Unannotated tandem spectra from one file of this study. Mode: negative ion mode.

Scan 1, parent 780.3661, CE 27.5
(61.988 999)
(209.118 43)
(211.134 30)
(273.171 21)

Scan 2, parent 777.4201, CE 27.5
(61.988 999)
(105.881 109)
(125.024 116)
(140.053 104)
(153.815 105)
(197.118 263)
(289.071 121)
(717.382 143)
(777.413 132)

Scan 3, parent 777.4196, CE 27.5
(61.988 155)
(71.014 63)
(201.113 402)
(209.118 727)
(210.121 54)
(227.129 163)
(235.082 80)
(253.094 164)
(277.217 999)
(278.220 128)
(445.206 53)
(513.302 75)
(697.413 50)
(777.422 176)

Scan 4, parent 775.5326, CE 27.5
(61.988 999)

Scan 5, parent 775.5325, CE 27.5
(61.988 999)

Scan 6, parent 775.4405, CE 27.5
(61.988 999)
(116.945 271)
(211.134 519)
(277.217 737)
(619.205 300)
(761.881 293)

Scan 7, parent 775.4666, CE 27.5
(78.959 161)
(79.957 31)
(96.960 999)
(96.969 224)

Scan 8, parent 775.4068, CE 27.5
(59.014 95)
(61.988 999)
(78.959 97)
(96.960 176)
(145.840 67)
(185.115 84)
(209.117 166)
(227.128 79)
(253.091 148)
(293.211 220)
(470.290 85)
(775.411 143)

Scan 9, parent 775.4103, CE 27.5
(59.014 173)
(61.988 133)
(71.014 30)
(88.988 185)
(195.139 59)
(205.124 71)
(223.134 720)
(224.137 49)
(235.082 39)
(253.092 67)
(273.171 999)
(274.174 78)
(459.224 80)
(715.392 32)

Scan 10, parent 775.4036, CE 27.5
(61.988 999)
(109.066 33)
(171.103 165)
(199.097 42)
(207.102 87)
(225.113 281)
(235.083 43)
(253.093 51)
(277.217 445)
(278.221 48)
(461.202 75)
(695.399 85)
(721.417 148)
(775.401 42)

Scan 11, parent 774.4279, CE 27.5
(61.988 999)
(277.217 22)

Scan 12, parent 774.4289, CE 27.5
(61.988 999)
(277.217 29)

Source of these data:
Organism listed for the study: Tamarindus indica
Instrument: Q Exactive
Study: Reference metabolome of Tamarindus indica, several tissues, redundant spectra removed
